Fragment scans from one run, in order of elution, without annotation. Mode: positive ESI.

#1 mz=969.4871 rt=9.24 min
strong (>30%): 367.1425 659.3094
medium (5-30%): 293.0689 311.0799 349.1316 385.1530 390.1584 641.2990
weak (<5%): 323.1528

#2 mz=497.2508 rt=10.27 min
strong (>30%): 274.1174 497.2506
medium (5-30%): 315.1438

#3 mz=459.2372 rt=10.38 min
strong (>30%): 269.0805 325.1432
medium (5-30%): 227.0697 311.0916 385.1638
weak (<5%): 221.1171 247.1326 339.1573 367.1521 459.2328

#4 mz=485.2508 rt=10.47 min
strong (>30%): 244.1068 313.2735 467.2397 485.2466
medium (5-30%): 226.0955 262.1174 285.1345
weak (<5%): 95.0851 109.1009 155.0099 181.1212

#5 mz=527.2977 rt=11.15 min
strong (>30%): 231.0992 527.2941
medium (5-30%): 263.1262 272.1256 471.2346
weak (<5%): 98.0937 202.2262

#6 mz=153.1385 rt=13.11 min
strong (>30%): 112.0176
medium (5-30%): 89.0018 101.0108 117.9591 135.9697
weak (<5%): 79.9965 140.9750

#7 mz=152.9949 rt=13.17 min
strong (>30%): 89.0019 112.0177
medium (5-30%): 88.0042 98.0072 100.0142 101.0110 111.0201 117.9593 135.9699 140.9752
weak (<5%): 79.9966 111.9683 115.9639

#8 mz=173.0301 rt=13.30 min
strong (>30%): 122.0191 150.0140
medium (5-30%): 99.0031 132.0034 145.0350 149.9402 173.0300
weak (<5%): 131.9297

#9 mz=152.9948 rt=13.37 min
strong (>30%): 89.0019 112.0178
medium (5-30%): 79.9965 88.0042 98.0072 100.0142 101.0110 111.0201 111.9682 115.9639 117.9593 129.9788 135.9699 140.9753
weak (<5%): 97.0095 152.9946

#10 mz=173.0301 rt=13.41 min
strong (>30%): 122.0191 150.0140
medium (5-30%): 99.0032 132.0034 145.0350 149.9402 173.0300

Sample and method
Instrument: Q Exactive
Run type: blank
Project: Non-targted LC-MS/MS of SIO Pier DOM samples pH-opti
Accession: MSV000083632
